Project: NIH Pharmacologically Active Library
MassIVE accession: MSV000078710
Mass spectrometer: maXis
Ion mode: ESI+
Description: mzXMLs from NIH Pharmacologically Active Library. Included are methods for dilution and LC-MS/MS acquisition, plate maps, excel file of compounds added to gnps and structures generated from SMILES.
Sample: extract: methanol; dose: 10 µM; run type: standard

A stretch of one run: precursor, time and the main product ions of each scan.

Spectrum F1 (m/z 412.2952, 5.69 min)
110.1058 = 428 | 123.1136 = 544 | 126.0609 = 544 | 133.0640 = 999 | 133.9923 = 375 | 134.0706 = 437 | 145.0469 = 375 | 151.1432 = 410 | 159.0976 = 392 | 163.1423 = 366
202.1086 = 366 | 229.0229 = 375 | 236.1592 = 419 | 243.1566 = 357 | 277.1684 = 437 | 286.1908 = 526 | 289.2597 = 490 | 312.2582 = 500 | 340.3172 = 392 | 341.2314 = 375
358.9494 = 580 | 389.1617 = 384

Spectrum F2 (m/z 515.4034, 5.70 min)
60.9644 = 290 | 89.0080 = 273 | 97.0997 = 226 | 107.9693 = 232 | 115.0205 = 790 | 116.0207 = 308 | 119.0155 = 285 | 129.9862 = 308 | 137.0438 = 238 | 143.0140 = 999
146.0940 = 256 | 161.0267 = 250 | 239.1755 = 232 | 243.1286 = 250 | 255.2240 = 325 | 268.8777 = 261 | 276.0529 = 232 | 314.2980 = 244 | 327.8389 = 285 | 338.0622 = 273
382.3363 = 285 | 495.2297 = 279

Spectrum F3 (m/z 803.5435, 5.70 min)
143.8270 = 41 | 289.1529 = 56 | 346.6650 = 41 | 518.7748 = 43 | 536.8086 = 41 | 537.3930 = 999 | 538.3977 = 376 | 539.3983 = 179 | 540.3961 = 59

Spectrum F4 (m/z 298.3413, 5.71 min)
114.9661 = 568 | 115.8921 = 421 | 128.9896 = 431 | 147.1351 = 372 | 149.1264 = 323 | 153.0924 = 529 | 156.9483 = 519 | 158.1913 = 676 | 162.9732 = 500 | 170.0605 = 353
185.9716 = 401 | 186.2208 = 813 | 187.2277 = 362 | 190.8073 = 372 | 198.7680 = 480 | 210.1134 = 421 | 224.1007 = 333 | 234.9831 = 392 | 235.9482 = 401 | 250.0358 = 441
267.0238 = 323 | 298.3454 = 999

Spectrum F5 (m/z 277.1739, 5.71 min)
98.9976 = 520 | 106.0647 = 427 | 109.0994 = 572 | 114.0099 = 500 | 122.0639 = 416 | 123.0439 = 437 | 135.0704 = 572 | 141.0250 = 552 | 143.0832 = 427 | 149.0243 = 458
154.0168 = 999 | 162.9390 = 520 | 165.0214 = 448 | 166.0585 = 468 | 167.0706 = 479 | 183.0813 = 427 | 187.0208 = 479 | 198.9296 = 489 | 209.1221 = 427 | 232.1814 = 656
233.1104 = 437 | 234.9648 = 437

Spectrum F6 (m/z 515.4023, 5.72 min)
98.0593 = 304 | 102.0915 = 456 | 105.0015 = 239 | 115.0188 = 521 | 123.1192 = 250 | 135.9812 = 271 | 143.0151 = 999 | 144.0169 = 250 | 161.0266 = 255 | 250.1808 = 212
255.2393 = 353 | 262.1387 = 304 | 269.9462 = 201 | 289.1536 = 206 | 308.1675 = 233 | 312.2867 = 212 | 313.3022 = 261 | 314.3124 = 217 | 350.0087 = 250 | 444.5446 = 271
459.0552 = 217 | 510.9037 = 261

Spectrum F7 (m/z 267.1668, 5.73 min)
77.0744 = 145 | 98.9842 = 999 | 100.9900 = 142 | 125.0107 = 161 | 130.0589 = 101 | 133.1000 = 145 | 135.0775 = 132 | 138.0267 = 88 | 147.1135 = 142 | 151.1483 = 113
161.0898 = 142 | 162.9443 = 95 | 169.0499 = 91 | 170.0814 = 104 | 180.0295 = 113 | 208.0903 = 123 | 209.1079 = 129 | 237.0473 = 120 | 237.1484 = 129 | 238.1579 = 85
239.1572 = 104

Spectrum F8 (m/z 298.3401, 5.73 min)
60.9304 = 462 | 122.0310 = 612 | 129.0711 = 512 | 144.9129 = 450 | 144.9680 = 624 | 148.9928 = 487 | 149.0633 = 412 | 156.1640 = 500 | 157.0732 = 475 | 158.1910 = 999
160.9913 = 574 | 163.9800 = 787 | 184.1063 = 412 | 185.1123 = 475 | 186.2198 = 500 | 198.9730 = 624 | 199.8809 = 587 | 224.1456 = 637 | 228.1384 = 387 | 239.1572 = 487
283.2223 = 425 | 290.7650 = 587

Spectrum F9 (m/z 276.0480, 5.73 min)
72.9938 = 328 | 95.0486 = 470 | 100.9920 = 306 | 114.0058 = 529 | 122.8349 = 388 | 123.0468 = 447 | 127.0350 = 306 | 137.0603 = 432 | 146.9325 = 313 | 154.0191 = 529
156.0135 = 999 | 156.0770 = 306 | 159.1178 = 320 | 166.0638 = 313 | 184.1144 = 418 | 184.8903 = 440 | 188.0676 = 291 | 195.8410 = 298 | 219.0929 = 336 | 235.9362 = 320
246.1250 = 365 | 259.1375 = 350

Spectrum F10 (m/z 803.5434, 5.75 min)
162.1246 = 117 | 242.0315 = 102 | 299.9285 = 133 | 307.1027 = 88 | 309.1956 = 93 | 318.9769 = 136 | 381.9320 = 95 | 449.0968 = 100 | 452.0416 = 97 | 467.8606 = 97
474.5314 = 107 | 475.7896 = 105 | 481.6512 = 90 | 537.3871 = 999 | 538.3967 = 447 | 540.3797 = 138 | 598.8612 = 86 | 627.7340 = 112 | 638.5015 = 95 | 668.7461 = 86
696.3146 = 86 | 801.4943 = 105

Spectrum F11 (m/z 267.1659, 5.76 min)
49.0135 = 276 | 97.9903 = 227 | 98.9832 = 999 | 100.9840 = 257 | 110.9702 = 288 | 134.0754 = 325 | 136.9228 = 276 | 138.9659 = 306 | 156.9759 = 202 | 163.0764 = 196
169.9929 = 319 | 195.0924 = 202 | 206.0225 = 196 | 237.1331 = 227 | 241.0045 = 270 | 265.1637 = 215

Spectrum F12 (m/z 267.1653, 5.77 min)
73.0312 = 344 | 87.9080 = 353 | 95.0843 = 302 | 97.9942 = 378 | 98.9846 = 999 | 116.0443 = 353 | 133.0701 = 437 | 134.9410 = 294 | 135.0798 = 378 | 138.0617 = 42
144.9943 = 243 | 155.2004 = 193 | 208.9410 = 134 | 224.1234 = 294 | 228.1384 = 378 | 240.9705 = 336 | 251.1387 = 311 | 256.9504 = 487

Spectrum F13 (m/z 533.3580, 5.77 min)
104.9975 = 708 | 119.0851 = 762 | 134.9942 = 908 | 143.0190 = 799 | 189.0679 = 944 | 251.0251 = 835 | 254.0553 = 654 | 279.0972 = 872 | 284.8759 = 690 | 302.9174 = 726
325.2315 = 690 | 325.8492 = 999 | 385.1656 = 908 | 402.2549 = 817 | 407.0836 = 817 | 410.0406 = 926 | 411.3354 = 762 | 426.4851 = 817 | 438.6595 = 799 | 439.2725 = 799
448.0302 = 708 | 531.2205 = 744

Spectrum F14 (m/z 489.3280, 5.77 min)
163.0764 = 809 | 220.7850 = 571 | 226.9404 = 428 | 228.2285 = 650 | 256.8866 = 888 | 269.0965 = 539 | 277.1122 = 729 | 285.0070 = 444 | 286.2078 = 492 | 301.0842 = 555
336.1402 = 634 | 338.9999 = 666 | 341.0038 = 603 | 346.2873 = 396 | 363.1476 = 587 | 381.7724 = 555 | 395.9090 = 571 | 428.7735 = 999 | 435.0402 = 365 | 459.2982 = 698
459.7206 = 761 | 463.2352 = 603

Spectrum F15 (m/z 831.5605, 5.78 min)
165.8535 = 423 | 264.1921 = 480 | 288.9181 = 403 | 315.0043 = 442 | 317.1699 = 355 | 317.2089 = 365 | 318.2334 = 394 | 319.1614 = 307 | 319.2216 = 999 | 319.2445 = 500
321.0882 = 365 | 385.2336 = 346 | 401.2177 = 288 | 419.1836 = 327 | 431.1673 = 375 | 531.6610 = 327 | 537.3817 = 586 | 537.4685 = 346 | 538.3918 = 557 | 539.4033 = 403
598.7830 = 547 | 711.6979 = 279

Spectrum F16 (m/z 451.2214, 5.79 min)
105.0688 = 788 | 142.0542 = 884 | 144.9631 = 961 | 149.0195 = 884 | 162.9543 = 634 | 163.9773 = 999 | 269.2303 = 692 | 280.8088 = 673 | 283.0781 = 865 | 286.1101 = 653
287.8600 = 865 | 300.1489 = 653 | 311.1724 = 692 | 313.2016 = 826 | 327.9868 = 980 | 328.9030 = 769 | 339.8211 = 807 | 355.3873 = 845 | 363.1588 = 615 | 371.8775 = 711
386.8055 = 653 | 449.2948 = 730

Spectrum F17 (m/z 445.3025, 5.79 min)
129.0529 = 214 | 178.9068 = 904 | 197.0488 = 975 | 202.1128 = 737 | 235.0106 = 999 | 241.9849 = 619 | 283.1852 = 785 | 288.9282 = 262 | 298.9054 = 713 | 298.9742 = 619
304.0893 = 785 | 309.0519 = 785 | 325.8599 = 428 | 337.1261 = 975 | 347.1656 = 952 | 387.8985 = 547 | 413.7042 = 975 | 439.1514 = 690

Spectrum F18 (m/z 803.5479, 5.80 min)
162.1296 = 139 | 228.1353 = 182 | 285.1144 = 163 | 289.1346 = 124 | 328.1959 = 170 | 369.2224 = 139 | 468.1315 = 147 | 479.2514 = 163 | 519.7501 = 147 | 526.9443 = 143
530.1932 = 132 | 535.9651 = 128 | 537.3915 = 999 | 538.3929 = 488 | 539.3896 = 124 | 571.7094 = 143 | 602.1530 = 124 | 666.8888 = 147 | 701.6288 = 132 | 734.1198 = 166
757.0211 = 201 | 801.4877 = 461

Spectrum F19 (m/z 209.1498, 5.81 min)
105.0682 = 387 | 117.0693 = 416 | 118.0880 = 394 | 123.0753 = 350 | 123.1151 = 700 | 124.0821 = 357 | 128.0622 = 365 | 135.1121 = 306 | 136.1180 = 299 | 150.1392 = 314
151.1111 = 379 | 153.0850 = 532 | 154.0914 = 335 | 161.0871 = 299 | 163.0864 = 306 | 165.0904 = 547 | 165.1416 = 357 | 179.1067 = 999 | 193.1259 = 510 | 194.1277 = 919
195.1377 = 452 | 209.1515 = 613

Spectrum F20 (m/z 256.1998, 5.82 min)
53.9228 = 276 | 82.1097 = 207 | 108.8687 = 189 | 127.9023 = 207 | 129.0710 = 230 | 142.0449 = 212 | 155.0664 = 212 | 156.0776 = 539 | 166.0842 = 276 | 171.1048 = 999
172.1071 = 695 | 172.8360 = 258 | 173.1135 = 189 | 184.1125 = 589 | 185.1230 = 276 | 189.0760 = 345 | 195.0950 = 198 | 198.1247 = 189 | 216.1251 = 230 | 230.9427 = 221
240.1461 = 258 | 251.0124 = 189

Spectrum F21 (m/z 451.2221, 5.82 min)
117.0585 = 367 | 123.1129 = 367 | 192.9962 = 336 | 193.9458 = 612 | 201.1603 = 357 | 207.2039 = 408 | 210.9394 = 428 | 232.9555 = 408 | 240.9425 = 367 | 253.0061 = 357
254.0551 = 357 | 290.9311 = 479 | 298.1762 = 336 | 318.9162 = 367 | 334.8786 = 398 | 356.0216 = 377 | 357.0100 = 367 | 359.2474 = 469 | 368.3623 = 367 | 431.7459 = 438
448.2996 = 438 | 451.2256 = 999

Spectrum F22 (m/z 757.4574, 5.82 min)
129.9862 = 206 | 165.0930 = 131 | 256.8961 = 225 | 287.1311 = 131 | 288.9349 = 172 | 301.1739 = 161 | 303.9019 = 146 | 338.9814 = 120 | 351.1860 = 123 | 407.1918 = 165
422.8590 = 232 | 488.0934 = 161 | 497.2916 = 236 | 516.0493 = 168 | 524.9905 = 142 | 535.8083 = 161 | 537.3954 = 142 | 558.8098 = 153 | 584.3953 = 135 | 599.3625 = 127
755.4830 = 127 | 757.4634 = 999

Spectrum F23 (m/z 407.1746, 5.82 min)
134.0154 = 322 | 156.9957 = 251 | 162.1321 = 297 | 174.1469 = 329 | 199.0290 = 258 | 206.9547 = 226 | 214.1167 = 245 | 255.1127 = 329 | 259.1661 = 271 | 260.9025 = 393
265.0208 = 251 | 273.1208 = 264 | 296.1999 = 213 | 303.2187 = 258 | 308.2371 = 303 | 309.9693 = 251 | 319.1295 = 258 | 324.8833 = 258 | 364.9057 = 219 | 390.2462 = 258
405.2022 = 239 | 407.1806 = 999

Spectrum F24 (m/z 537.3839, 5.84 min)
123.1150 = 571 | 132.9896 = 527 | 133.0608 = 823 | 182.0728 = 527 | 191.1232 = 494 | 192.1785 = 505 | 205.8880 = 670 | 214.0496 = 527 | 215.1109 = 483 | 217.9865 = 461
219.1377 = 483 | 225.1597 = 999 | 235.9920 = 483 | 275.1078 = 571 | 294.8756 = 483 | 337.8499 = 527 | 355.8488 = 571 | 367.1446 = 549 | 385.1466 = 494 | 401.2214 = 637
409.1702 = 494 | 504.7493 = 581

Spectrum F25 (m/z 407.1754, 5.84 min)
114.0970 = 354 | 119.0893 = 404 | 128.0622 = 255 | 133.0631 = 241 | 145.0997 = 312 | 171.0664 = 234 | 177.0931 = 361 | 185.1260 = 319 | 197.1046 = 227 | 199.0627 = 269
207.0320 = 255 | 210.8786 = 255 | 212.9619 = 262 | 256.8992 = 248 | 268.0884 = 227 | 308.0134 = 283 | 312.8986 = 376 | 314.1321 = 354 | 331.1736 = 269 | 359.2436 = 241
385.1396 = 241 | 407.1812 = 999

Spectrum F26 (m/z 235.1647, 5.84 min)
91.0483 = 117 | 103.0495 = 122 | 105.8782 = 104 | 107.0511 = 204 | 111.0644 = 99 | 123.0404 = 127 | 127.0820 = 119 | 128.0576 = 134 | 135.0414 = 117 | 135.1051 = 122
143.0879 = 171 | 163.0762 = 119 | 163.1084 = 104 | 168.1425 = 171 | 179.1077 = 999 | 180.0640 = 112 | 180.1113 = 114 | 187.1106 = 107 | 198.9223 = 102 | 205.1119 = 127
219.1330 = 164 | 235.1672 = 189

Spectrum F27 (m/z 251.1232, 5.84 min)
103.0546 = 129 | 105.0661 = 239 | 120.1320 = 135 | 133.0662 = 999 | 134.1075 = 139 | 137.0554 = 129 | 141.0855 = 161 | 159.0197 = 168 | 194.1204 = 113 | 195.0783 = 158
197.0990 = 97 | 203.0731 = 93 | 205.0894 = 145 | 209.9547 = 84 | 249.1301 = 158

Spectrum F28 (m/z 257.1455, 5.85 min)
98.8887 = 237 | 108.0706 = 315 | 114.9618 = 315 | 128.0599 = 324 | 146.0675 = 614 | 154.1037 = 289 | 156.0793 = 210 | 170.0967 = 447 | 171.1041 = 999 | 172.1093 = 333
177.0216 = 263 | 183.0894 = 228 | 184.1173 = 885 | 198.1263 = 386 | 198.2015 = 166 | 210.1307 = 307 | 215.0759 = 368 | 226.1494 = 403 | 234.8763 = 394 | 235.9940 = 307
243.1907 = 324 | 245.1345 = 280

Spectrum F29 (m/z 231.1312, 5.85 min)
74.0810 = 303 | 77.0866 = 234 | 105.0524 = 253 | 105.0687 = 999 | 116.9874 = 348 | 124.0044 = 228 | 124.0532 = 76 | 133.0654 = 411 | 142.9618 = 259 | 156.0395 = 297
157.0057 = 259 | 179.1017 = 202 | 181.1152 = 70 | 191.1122 = 379 | 215.1109 = 101

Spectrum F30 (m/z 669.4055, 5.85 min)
123.0444 = 781 | 155.0540 = 835 | 156.9533 = 854 | 160.0706 = 854 | 171.0690 = 745 | 215.0905 = 745 | 249.1804 = 999 | 315.1676 = 800 | 331.0614 = 872 | 334.0122 = 781
356.0967 = 800 | 385.1786 = 818 | 388.0081 = 818 | 395.4851 = 835 | 419.2404 = 818 | 458.1383 = 800 | 466.2599 = 800 | 479.9530 = 800 | 520.0721 = 781 | 537.3922 = 818
538.3979 = 835 | 578.9946 = 854
